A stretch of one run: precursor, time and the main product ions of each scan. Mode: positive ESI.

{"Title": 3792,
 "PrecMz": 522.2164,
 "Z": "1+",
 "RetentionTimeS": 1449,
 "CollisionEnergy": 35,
 "peakList": [[183.0188, 4], [182.0182, 100], [165.0953, 17]]}

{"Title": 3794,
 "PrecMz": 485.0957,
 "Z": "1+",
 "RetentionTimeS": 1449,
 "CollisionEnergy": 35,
 "peakList": [[467.1719, 8], [356.0981, 100]]}

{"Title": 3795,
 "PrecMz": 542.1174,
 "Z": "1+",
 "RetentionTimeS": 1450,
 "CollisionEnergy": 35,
 "peakList": [[524.1729, 11], [413.1059, 71], [338.0466, 100], [321.1686, 5], [310.0526, 11], [233.0453, 6]]}

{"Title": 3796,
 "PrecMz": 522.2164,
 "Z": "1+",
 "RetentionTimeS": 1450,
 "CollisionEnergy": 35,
 "peakList": [[504.1944, 7], [390.2833, 15], [182.0884, 100], [165.0811, 17]]}

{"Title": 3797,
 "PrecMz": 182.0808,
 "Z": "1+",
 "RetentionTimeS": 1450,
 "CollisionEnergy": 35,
 "peakList": [[165.0021, 100], [136.0620, 25]]}

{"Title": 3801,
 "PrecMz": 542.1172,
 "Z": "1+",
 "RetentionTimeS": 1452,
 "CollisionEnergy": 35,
 "peakList": [[524.2664, 10], [413.0447, 77], [338.0552, 100], [321.1249, 5], [310.1370, 12], [233.0321, 7]]}

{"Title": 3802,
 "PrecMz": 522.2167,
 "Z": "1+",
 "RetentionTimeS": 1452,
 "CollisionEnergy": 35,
 "peakList": [[390.2083, 7], [360.3204, 4], [182.0879, 100], [165.0619, 18]]}

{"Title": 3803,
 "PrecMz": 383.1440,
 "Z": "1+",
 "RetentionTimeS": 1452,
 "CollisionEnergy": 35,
 "peakList": [[365.2046, 100], [348.1625, 6], [347.1796, 14], [329.1280, 4], [263.0689, 68], [245.1397, 9], [227.0649, 5], [221.1424, 10], [217.1817, 6], [203.0857, 10]]}

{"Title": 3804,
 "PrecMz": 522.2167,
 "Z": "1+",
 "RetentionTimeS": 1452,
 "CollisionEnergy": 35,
 "peakList": [[506.3117, 5], [362.0639, 5], [182.0919, 100], [164.9682, 15]]}

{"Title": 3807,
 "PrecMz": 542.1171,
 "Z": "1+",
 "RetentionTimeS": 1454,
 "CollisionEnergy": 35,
 "peakList": [[524.2632, 12], [413.0842, 75], [338.0502, 100], [321.1316, 5], [310.1685, 12], [233.0370, 6]]}

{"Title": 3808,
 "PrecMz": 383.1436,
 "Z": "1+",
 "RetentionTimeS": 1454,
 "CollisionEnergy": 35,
 "peakList": [[365.2182, 100], [348.3091, 6], [347.2261, 13], [263.1191, 63], [245.1644, 9], [221.0558, 10], [217.1273, 7], [203.0442, 9]]}

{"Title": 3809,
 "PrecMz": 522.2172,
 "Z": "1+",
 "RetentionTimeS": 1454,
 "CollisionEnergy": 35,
 "peakList": [[504.1014, 14], [390.1189, 12], [182.0341, 100], [165.0300, 18]]}

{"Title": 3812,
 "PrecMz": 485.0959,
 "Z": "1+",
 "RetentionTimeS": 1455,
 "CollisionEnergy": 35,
 "peakList": [[467.2084, 7], [356.0815, 100]]}

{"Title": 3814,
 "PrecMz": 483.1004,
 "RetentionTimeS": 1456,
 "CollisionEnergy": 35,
 "peakList": [[465.1700, 8], [354.1351, 100]]}

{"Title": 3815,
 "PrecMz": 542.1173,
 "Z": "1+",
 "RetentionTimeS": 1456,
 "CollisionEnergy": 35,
 "peakList": [[525.2551, 6], [524.1945, 12], [414.1017, 28], [413.0772, 85], [339.1024, 29], [338.0598, 100], [310.0844, 11], [233.0947, 6]]}

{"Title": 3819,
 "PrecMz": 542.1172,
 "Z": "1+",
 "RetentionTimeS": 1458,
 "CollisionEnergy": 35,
 "peakList": [[524.2639, 12], [413.1390, 69], [338.1102, 100], [321.1180, 5], [310.0673, 13], [233.1241, 6]]}

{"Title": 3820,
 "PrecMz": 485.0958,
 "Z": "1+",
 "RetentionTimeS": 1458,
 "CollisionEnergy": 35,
 "peakList": [[467.2052, 6], [357.1114, 13], [356.1015, 100]]}

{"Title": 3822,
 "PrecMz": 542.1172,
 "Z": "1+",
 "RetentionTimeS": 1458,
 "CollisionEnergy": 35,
 "peakList": [[525.2933, 7], [524.2121, 10], [414.1100, 26], [413.0955, 78], [339.0675, 35], [338.0781, 100], [321.0814, 5], [310.0557, 9], [233.0521, 4]]}

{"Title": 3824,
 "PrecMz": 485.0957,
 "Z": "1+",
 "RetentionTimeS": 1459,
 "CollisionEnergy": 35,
 "peakList": [[467.1313, 7], [356.0868, 100]]}

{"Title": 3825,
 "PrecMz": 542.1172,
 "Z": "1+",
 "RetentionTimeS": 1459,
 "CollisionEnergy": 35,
 "peakList": [[524.2367, 10], [413.0480, 70], [338.0468, 100], [321.1844, 5], [310.1254, 12], [233.1492, 6]]}

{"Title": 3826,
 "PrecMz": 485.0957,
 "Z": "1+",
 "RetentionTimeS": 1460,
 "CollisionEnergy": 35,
 "peakList": [[467.2282, 7], [357.1158, 16], [356.1253, 100]]}

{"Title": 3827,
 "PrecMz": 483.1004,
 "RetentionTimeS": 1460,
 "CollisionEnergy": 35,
 "peakList": [[465.1705, 8], [354.1393, 100]]}

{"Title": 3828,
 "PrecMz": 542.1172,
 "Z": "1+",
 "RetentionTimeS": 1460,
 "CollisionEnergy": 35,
 "peakList": [[525.2389, 5], [524.1902, 13], [414.1249, 22], [413.1138, 82], [339.1267, 28], [338.0753, 100], [311.1516, 5], [310.0978, 11], [233.0732, 5]]}

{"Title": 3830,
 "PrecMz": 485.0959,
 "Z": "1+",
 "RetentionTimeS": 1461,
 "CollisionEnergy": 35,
 "peakList": [[467.1911, 8], [356.0746, 100]]}

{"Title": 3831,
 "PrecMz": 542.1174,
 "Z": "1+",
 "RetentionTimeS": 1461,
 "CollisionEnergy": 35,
 "peakList": [[524.1686, 13], [413.0676, 70], [338.0598, 100], [321.2219, 5], [310.0690, 12], [233.0725, 6]]}

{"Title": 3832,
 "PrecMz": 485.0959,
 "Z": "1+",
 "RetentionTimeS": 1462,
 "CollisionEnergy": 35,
 "peakList": [[467.1615, 7], [357.1353, 11], [356.1105, 100]]}

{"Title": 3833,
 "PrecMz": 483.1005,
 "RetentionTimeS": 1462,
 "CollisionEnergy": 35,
 "peakList": [[465.1601, 8], [354.1152, 100]]}

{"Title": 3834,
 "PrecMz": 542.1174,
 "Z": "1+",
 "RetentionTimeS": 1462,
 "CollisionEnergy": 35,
 "peakList": [[525.1999, 7], [524.2843, 10], [414.0634, 42], [413.1012, 79], [339.0602, 48], [338.0670, 100], [321.1928, 5], [311.1707, 4], [310.1364, 11], [233.0839, 6]]}

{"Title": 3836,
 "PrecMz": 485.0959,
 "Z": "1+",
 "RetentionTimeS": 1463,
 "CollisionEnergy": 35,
 "peakList": [[467.2751, 7], [356.0516, 100]]}

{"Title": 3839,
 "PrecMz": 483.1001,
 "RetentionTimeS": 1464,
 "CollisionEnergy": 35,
 "peakList": [[465.1524, 8], [354.1060, 100]]}

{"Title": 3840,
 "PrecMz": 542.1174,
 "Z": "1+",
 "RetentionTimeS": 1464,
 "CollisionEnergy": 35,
 "peakList": [[525.2241, 5], [524.2389, 11], [414.1677, 23], [413.1382, 87], [339.0862, 26], [338.0582, 100], [321.1385, 4], [310.0883, 11], [233.0431, 5]]}

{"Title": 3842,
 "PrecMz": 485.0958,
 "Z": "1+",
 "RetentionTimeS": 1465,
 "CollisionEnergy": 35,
 "peakList": [[467.1547, 7], [356.1134, 100]]}

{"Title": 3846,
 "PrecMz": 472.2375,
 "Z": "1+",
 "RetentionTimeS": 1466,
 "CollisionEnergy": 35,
 "peakList": [[455.5190, 7], [453.5564, 16], [428.0730, 7], [427.2207, 9], [355.0329, 9], [311.2007, 6], [295.0016, 30], [263.8756, 100], [260.9235, 6], [174.1929, 23]]}

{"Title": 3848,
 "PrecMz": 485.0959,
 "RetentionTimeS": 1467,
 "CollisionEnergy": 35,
 "peakList": [[467.2502, 8], [356.0804, 100]]}

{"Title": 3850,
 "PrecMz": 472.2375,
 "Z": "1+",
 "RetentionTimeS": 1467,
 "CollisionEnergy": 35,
 "peakList": [[454.1766, 16], [449.1103, 13], [407.9510, 7], [340.8860, 7], [339.8448, 19], [295.2878, 15], [264.1891, 100], [258.7398, 30], [245.2482, 14], [174.1365, 18]]}

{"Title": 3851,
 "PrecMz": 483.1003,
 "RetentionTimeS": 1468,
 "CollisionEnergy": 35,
 "peakList": [[465.2111, 8], [354.0854, 100]]}

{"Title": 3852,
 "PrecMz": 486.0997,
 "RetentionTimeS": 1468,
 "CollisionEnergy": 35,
 "peakList": [[467.1994, 6], [357.1201, 13], [356.1005, 100]]}

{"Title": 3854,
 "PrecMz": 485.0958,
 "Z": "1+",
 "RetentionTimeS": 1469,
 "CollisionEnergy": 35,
 "peakList": [[467.2201, 6], [356.0984, 100]]}

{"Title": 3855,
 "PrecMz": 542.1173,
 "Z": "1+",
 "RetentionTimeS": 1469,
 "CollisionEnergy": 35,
 "peakList": [[524.1594, 11], [413.0688, 72], [338.0187, 100], [321.1244, 5], [310.1597, 11], [233.0868, 7]]}

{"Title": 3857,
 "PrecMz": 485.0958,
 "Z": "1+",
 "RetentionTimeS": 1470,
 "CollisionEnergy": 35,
 "peakList": [[467.2041, 6], [357.1338, 19], [356.1085, 100]]}

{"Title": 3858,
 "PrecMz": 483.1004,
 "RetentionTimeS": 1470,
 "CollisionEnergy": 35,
 "peakList": [[465.1574, 6], [354.1178, 100]]}

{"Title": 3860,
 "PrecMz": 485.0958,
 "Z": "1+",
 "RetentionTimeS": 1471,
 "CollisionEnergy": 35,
 "peakList": [[467.2210, 7], [356.0961, 100]]}

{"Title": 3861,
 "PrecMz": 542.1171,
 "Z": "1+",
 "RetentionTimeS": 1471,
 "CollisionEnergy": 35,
 "peakList": [[524.2144, 12], [413.0790, 74], [338.0215, 100], [321.1550, 5], [310.1349, 11], [233.0706, 6]]}

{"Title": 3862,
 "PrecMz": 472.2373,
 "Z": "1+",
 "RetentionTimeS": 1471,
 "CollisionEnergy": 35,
 "peakList": [[453.1042, 7], [426.1371, 8], [358.1182, 8], [341.1201, 8], [340.2070, 12], [294.9488, 28], [264.1168, 100], [245.1865, 7], [174.0375, 11]]}

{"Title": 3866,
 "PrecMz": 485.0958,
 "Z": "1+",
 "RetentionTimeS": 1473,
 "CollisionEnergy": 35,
 "peakList": [[467.1443, 7], [356.1104, 100]]}

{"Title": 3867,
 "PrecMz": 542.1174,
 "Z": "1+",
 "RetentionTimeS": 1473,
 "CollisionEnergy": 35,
 "peakList": [[524.2057, 11], [413.1077, 76], [338.0433, 100], [321.0732, 5], [310.0840, 12], [233.0285, 7]]}

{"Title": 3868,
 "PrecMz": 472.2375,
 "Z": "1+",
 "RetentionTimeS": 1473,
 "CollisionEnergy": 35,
 "peakList": [[453.8051, 10], [426.0572, 10], [358.2514, 8], [339.2060, 6], [324.2872, 5], [295.2598, 14], [264.1101, 100], [245.2359, 18], [174.0714, 13]]}

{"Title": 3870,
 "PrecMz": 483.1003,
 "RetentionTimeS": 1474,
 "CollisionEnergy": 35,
 "peakList": [[465.2416, 7], [354.1231, 100]]}

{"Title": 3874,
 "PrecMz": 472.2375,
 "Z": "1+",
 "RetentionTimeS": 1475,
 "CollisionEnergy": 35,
 "peakList": [[359.1245, 8], [358.3203, 23], [339.6951, 34], [295.0659, 47], [264.2442, 100], [258.8202, 34], [245.1350, 61], [240.9744, 8], [179.0675, 8], [174.1291, 15]]}

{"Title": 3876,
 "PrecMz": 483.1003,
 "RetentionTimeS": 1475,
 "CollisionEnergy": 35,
 "peakList": [[465.1744, 8], [354.1200, 100]]}

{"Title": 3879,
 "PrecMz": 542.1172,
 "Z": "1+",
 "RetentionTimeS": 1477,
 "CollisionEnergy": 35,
 "peakList": [[524.2487, 11], [413.1296, 68], [338.0517, 100], [321.1443, 5], [310.1188, 11], [233.0406, 7]]}

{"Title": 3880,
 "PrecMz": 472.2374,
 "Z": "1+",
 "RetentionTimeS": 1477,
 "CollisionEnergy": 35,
 "peakList": [[358.2975, 16], [340.9576, 8], [340.1517, 14], [294.9027, 22], [264.0515, 100], [258.9825, 15], [258.1297, 7], [245.1416, 60], [227.0845, 7], [174.0784, 10]]}

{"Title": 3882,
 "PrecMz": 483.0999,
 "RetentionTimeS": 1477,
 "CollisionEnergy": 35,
 "peakList": [[465.1643, 7], [354.1178, 100]]}

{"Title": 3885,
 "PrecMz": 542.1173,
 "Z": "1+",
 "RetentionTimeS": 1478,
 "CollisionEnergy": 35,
 "peakList": [[524.2726, 11], [413.0753, 76], [338.0706, 100], [321.1852, 4], [310.1697, 11], [233.0682, 5]]}

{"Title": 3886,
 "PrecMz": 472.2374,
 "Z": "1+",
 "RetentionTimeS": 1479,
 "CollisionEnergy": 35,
 "peakList": [[454.3824, 14], [447.3867, 7], [358.2637, 23], [339.9783, 12], [294.8945, 28], [264.0695, 100], [258.8526, 15], [245.1802, 50], [227.1919, 10], [174.0436, 21]]}

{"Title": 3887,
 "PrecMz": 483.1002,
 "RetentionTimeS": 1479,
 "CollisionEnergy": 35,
 "peakList": [[465.2327, 8], [354.1127, 100]]}

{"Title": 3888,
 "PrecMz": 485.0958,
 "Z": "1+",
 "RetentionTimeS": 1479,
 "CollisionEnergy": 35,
 "peakList": [[467.2297, 7], [357.1384, 16], [356.1170, 100]]}

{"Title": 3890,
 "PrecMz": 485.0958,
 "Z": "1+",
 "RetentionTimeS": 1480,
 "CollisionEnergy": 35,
 "peakList": [[467.1623, 7], [356.1017, 100]]}

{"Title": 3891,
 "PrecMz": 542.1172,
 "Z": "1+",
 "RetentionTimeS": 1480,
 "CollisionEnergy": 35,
 "peakList": [[524.2419, 10], [413.0675, 70], [338.0457, 100], [321.1027, 6], [310.2394, 10], [233.1131, 7]]}

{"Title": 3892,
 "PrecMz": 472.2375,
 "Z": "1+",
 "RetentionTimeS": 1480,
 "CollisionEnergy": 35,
 "peakList": [[454.4818, 12], [426.3001, 12], [358.2964, 23], [342.1918, 6], [340.2584, 30], [339.3016, 11], [324.7812, 8], [294.8728, 48], [264.0974, 100], [245.2030, 35]]}

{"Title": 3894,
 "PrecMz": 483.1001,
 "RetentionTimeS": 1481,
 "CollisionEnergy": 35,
 "peakList": [[465.1835, 7], [354.1183, 100]]}

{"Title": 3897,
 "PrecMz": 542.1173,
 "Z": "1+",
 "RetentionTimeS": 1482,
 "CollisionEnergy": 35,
 "peakList": [[524.2838, 11], [413.0900, 72], [338.0477, 100], [321.0563, 6], [310.2073, 10], [233.1216, 6]]}

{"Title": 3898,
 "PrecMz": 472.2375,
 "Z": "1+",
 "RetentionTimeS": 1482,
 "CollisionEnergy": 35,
 "peakList": [[453.9330, 16], [358.3051, 29], [339.4208, 24], [304.2409, 13], [294.8432, 48], [276.2917, 12], [264.1249, 100], [258.1777, 25], [245.1776, 38], [174.2111, 15]]}

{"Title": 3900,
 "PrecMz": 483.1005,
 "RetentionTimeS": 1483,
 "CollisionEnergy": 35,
 "peakList": [[465.2815, 7], [354.1149, 100]]}

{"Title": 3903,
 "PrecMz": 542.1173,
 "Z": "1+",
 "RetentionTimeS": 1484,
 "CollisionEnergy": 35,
 "peakList": [[524.1968, 12], [413.0863, 70], [338.0541, 100], [321.1017, 5], [310.0729, 11], [233.0443, 7]]}

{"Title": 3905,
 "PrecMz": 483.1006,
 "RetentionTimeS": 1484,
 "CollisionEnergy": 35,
 "peakList": [[465.2356, 8], [354.1074, 100]]}

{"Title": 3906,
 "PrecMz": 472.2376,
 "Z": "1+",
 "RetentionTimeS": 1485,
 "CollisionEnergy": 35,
 "peakList": [[454.1989, 21], [358.1765, 12], [340.0574, 13], [339.3777, 14], [295.0482, 36], [264.1335, 100], [259.1310, 20], [245.0258, 25], [209.0691, 10], [174.2067, 15]]}

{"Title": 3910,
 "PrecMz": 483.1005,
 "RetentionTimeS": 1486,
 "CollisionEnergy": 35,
 "peakList": [[465.1573, 8], [354.1321, 100]]}

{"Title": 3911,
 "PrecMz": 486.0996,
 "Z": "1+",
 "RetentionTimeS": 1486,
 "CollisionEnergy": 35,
 "peakList": [[467.2071, 6], [357.1115, 14], [356.1097, 100]]}

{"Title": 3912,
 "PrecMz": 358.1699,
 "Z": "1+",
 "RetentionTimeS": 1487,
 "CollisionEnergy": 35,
 "peakList": [[340.7816, 62], [294.9150, 100], [294.3036, 19], [208.8148, 15], [114.9393, 8]]}

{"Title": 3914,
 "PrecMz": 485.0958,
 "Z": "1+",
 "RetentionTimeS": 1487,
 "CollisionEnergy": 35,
 "peakList": [[467.1287, 7], [356.0642, 100]]}

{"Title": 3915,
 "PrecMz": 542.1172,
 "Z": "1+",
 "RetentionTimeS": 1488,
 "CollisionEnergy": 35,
 "peakList": [[524.2405, 11], [413.0928, 72], [338.0787, 100], [321.0821, 6], [310.0577, 11], [233.0548, 5]]}

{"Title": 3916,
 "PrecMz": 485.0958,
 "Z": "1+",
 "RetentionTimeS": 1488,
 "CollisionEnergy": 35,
 "peakList": [[467.1833, 6], [357.1273, 17], [356.1216, 100]]}

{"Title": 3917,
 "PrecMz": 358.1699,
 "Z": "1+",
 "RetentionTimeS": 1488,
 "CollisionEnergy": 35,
 "peakList": [[294.8770, 100], [258.9873, 25], [258.2470, 13], [208.9088, 9]]}

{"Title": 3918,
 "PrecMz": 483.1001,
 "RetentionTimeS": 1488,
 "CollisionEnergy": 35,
 "peakList": [[465.2285, 6], [354.1205, 100]]}

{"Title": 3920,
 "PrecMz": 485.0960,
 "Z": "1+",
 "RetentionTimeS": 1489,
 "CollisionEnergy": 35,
 "peakList": [[467.1758, 7], [356.0700, 100]]}

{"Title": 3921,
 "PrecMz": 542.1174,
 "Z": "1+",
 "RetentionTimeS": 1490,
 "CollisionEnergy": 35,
 "peakList": [[524.2241, 11], [413.1474, 73], [338.0522, 100], [321.0804, 5], [310.1508, 12], [233.1009, 5]]}

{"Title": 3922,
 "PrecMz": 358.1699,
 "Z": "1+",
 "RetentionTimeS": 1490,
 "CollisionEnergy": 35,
 "peakList": [[340.6937, 70], [339.3160, 6], [295.0069, 100], [258.8990, 45], [258.0382, 10], [208.9515, 12], [114.9896, 8]]}

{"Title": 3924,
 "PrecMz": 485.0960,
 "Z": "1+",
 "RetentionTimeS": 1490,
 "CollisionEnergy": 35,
 "peakList": [[467.1790, 7], [357.1898, 16], [356.1248, 100]]}

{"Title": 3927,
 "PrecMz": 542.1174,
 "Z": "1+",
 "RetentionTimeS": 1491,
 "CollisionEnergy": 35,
 "peakList": [[524.3115, 10], [413.0416, 78], [338.1233, 100], [321.1667, 4], [310.2598, 11], [233.1083, 7]]}

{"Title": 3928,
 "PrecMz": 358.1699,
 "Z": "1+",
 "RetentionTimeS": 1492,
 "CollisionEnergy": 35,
 "peakList": [[340.7549, 51], [340.0139, 9], [294.9777, 100], [294.3108, 25], [258.7781, 34], [257.8898, 9], [209.0774, 8], [114.9346, 9]]}

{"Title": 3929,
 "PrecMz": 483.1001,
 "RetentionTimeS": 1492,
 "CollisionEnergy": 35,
 "peakList": [[465.1854, 8], [354.0824, 100]]}

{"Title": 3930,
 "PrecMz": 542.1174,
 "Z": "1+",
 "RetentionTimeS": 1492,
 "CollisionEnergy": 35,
 "peakList": [[525.2814, 5], [524.2117, 11], [414.1083, 23], [413.0727, 84], [339.1255, 26], [338.0743, 100], [321.0717, 5], [310.1050, 9], [233.0592, 6]]}

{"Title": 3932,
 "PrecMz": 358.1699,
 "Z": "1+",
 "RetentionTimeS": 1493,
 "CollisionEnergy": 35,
 "peakList": [[340.8130, 51], [339.8971, 10], [295.1052, 100], [258.9696, 34], [208.8047, 15], [114.9628, 8]]}

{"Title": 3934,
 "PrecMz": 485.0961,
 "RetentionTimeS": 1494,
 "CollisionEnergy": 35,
 "peakList": [[467.1731, 6], [356.0676, 100]]}

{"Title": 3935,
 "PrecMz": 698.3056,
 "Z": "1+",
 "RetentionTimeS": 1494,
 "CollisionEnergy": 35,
 "peakList": [[681.8224, 35], [680.4926, 32], [643.5736, 100], [608.4216, 70], [535.0721, 35], [494.5215, 47], [476.2711, 100], [434.1617, 43], [374.0984, 30], [370.0392, 79]]}

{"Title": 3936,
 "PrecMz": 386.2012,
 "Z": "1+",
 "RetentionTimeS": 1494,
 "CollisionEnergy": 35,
 "peakList": [[368.3597, 100], [367.4200, 31], [366.0522, 22], [324.2233, 17], [296.2057, 21], [295.1822, 90], [259.0243, 55], [254.3164, 26], [188.1358, 36], [178.2019, 26]]}

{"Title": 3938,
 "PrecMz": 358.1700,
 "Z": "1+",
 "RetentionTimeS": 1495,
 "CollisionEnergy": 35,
 "peakList": [[340.7423, 42], [294.8862, 100], [258.8683, 29], [258.0650, 7], [208.8335, 11], [114.8991, 6]]}

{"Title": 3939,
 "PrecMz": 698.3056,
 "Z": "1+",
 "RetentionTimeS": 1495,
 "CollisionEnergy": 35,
 "peakList": [[679.4662, 52], [661.3268, 76], [608.4921, 100], [607.2840, 54], [566.5892, 98], [502.3660, 30], [476.4576, 39], [475.3458, 45], [434.4143, 40], [302.1825, 78]]}

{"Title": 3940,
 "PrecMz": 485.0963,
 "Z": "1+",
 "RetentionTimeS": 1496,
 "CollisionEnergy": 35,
 "peakList": [[467.1424, 7], [356.0980, 100]]}

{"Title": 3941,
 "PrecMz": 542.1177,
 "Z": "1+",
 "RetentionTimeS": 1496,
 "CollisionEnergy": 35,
 "peakList": [[524.2369, 14], [413.0893, 77], [338.0282, 100], [321.0597, 4], [310.0846, 11], [233.0002, 7]]}

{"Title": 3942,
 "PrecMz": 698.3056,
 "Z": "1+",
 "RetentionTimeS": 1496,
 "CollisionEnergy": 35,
 "peakList": [[681.5063, 27], [680.3647, 9], [608.8792, 45], [570.3502, 32], [566.5660, 87], [479.5090, 40], [476.3171, 69], [440.8709, 27], [412.0256, 100], [410.9980, 52]]}

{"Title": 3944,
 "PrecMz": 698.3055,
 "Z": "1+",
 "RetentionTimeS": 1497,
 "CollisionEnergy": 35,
 "peakList": [[680.5059, 8], [586.0134, 19], [566.5577, 100], [529.3120, 21], [475.2397, 21], [387.4103, 14], [296.3565, 14], [264.9874, 10]]}

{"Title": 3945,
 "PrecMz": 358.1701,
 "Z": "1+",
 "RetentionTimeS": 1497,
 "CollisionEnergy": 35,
 "peakList": [[340.7339, 51], [295.0125, 100], [258.9297, 35], [258.1863, 8], [208.8130, 14], [149.9656, 5], [114.9766, 9]]}

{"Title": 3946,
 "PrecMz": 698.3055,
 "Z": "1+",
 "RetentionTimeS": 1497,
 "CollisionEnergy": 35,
 "peakList": [[608.5655, 78], [567.4405, 23], [566.4304, 100], [553.1237, 22], [528.8040, 53], [476.4896, 47], [459.8945, 37], [435.3772, 57], [301.2475, 43], [220.9704, 14]]}

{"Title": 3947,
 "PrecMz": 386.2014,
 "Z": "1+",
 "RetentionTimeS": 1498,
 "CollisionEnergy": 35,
 "peakList": [[368.1645, 31], [366.2184, 21], [296.0626, 25], [294.8520, 100], [258.9283, 36], [258.1998, 19], [253.9811, 16], [224.1166, 20], [178.0177, 17], [115.0414, 28]]}

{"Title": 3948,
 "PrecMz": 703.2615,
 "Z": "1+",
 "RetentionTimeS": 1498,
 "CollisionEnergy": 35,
 "peakList": [[685.2993, 71], [659.2493, 64], [639.3919, 37], [549.3265, 50], [543.6011, 52], [532.5814, 100], [414.2348, 15], [395.1381, 19], [359.3752, 19], [303.2479, 58]]}

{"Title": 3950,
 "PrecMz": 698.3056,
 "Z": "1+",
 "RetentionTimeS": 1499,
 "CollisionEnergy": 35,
 "peakList": [[663.6340, 100], [475.2932, 73], [434.3644, 64], [359.4312, 56]]}

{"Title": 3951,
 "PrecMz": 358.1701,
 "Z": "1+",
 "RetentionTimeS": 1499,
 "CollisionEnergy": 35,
 "peakList": [[340.6884, 60], [339.8210, 5], [295.0554, 100], [258.8981, 42], [258.1743, 7], [208.9456, 16], [178.8506, 4], [150.0470, 4], [114.9496, 10]]}

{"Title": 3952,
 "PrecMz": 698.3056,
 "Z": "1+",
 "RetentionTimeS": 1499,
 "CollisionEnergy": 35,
 "peakList": [[687.5353, 90], [681.4107, 30], [680.2299, 60], [609.6102, 35], [567.2180, 77], [566.2261, 100], [476.3574, 51], [396.1744, 48], [348.0082, 43], [343.9988, 54]]}

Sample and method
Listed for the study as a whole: Petroselinum crispum, blank sample
Acquired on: LTQ-FT (Thermo Fisher Scientific)
Run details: organism: Petroselinum crispum; cultivar: Paramount; treatment: cultivation shelf grown, 34S labeled
Project: LC-MS analysis of parsley
Repository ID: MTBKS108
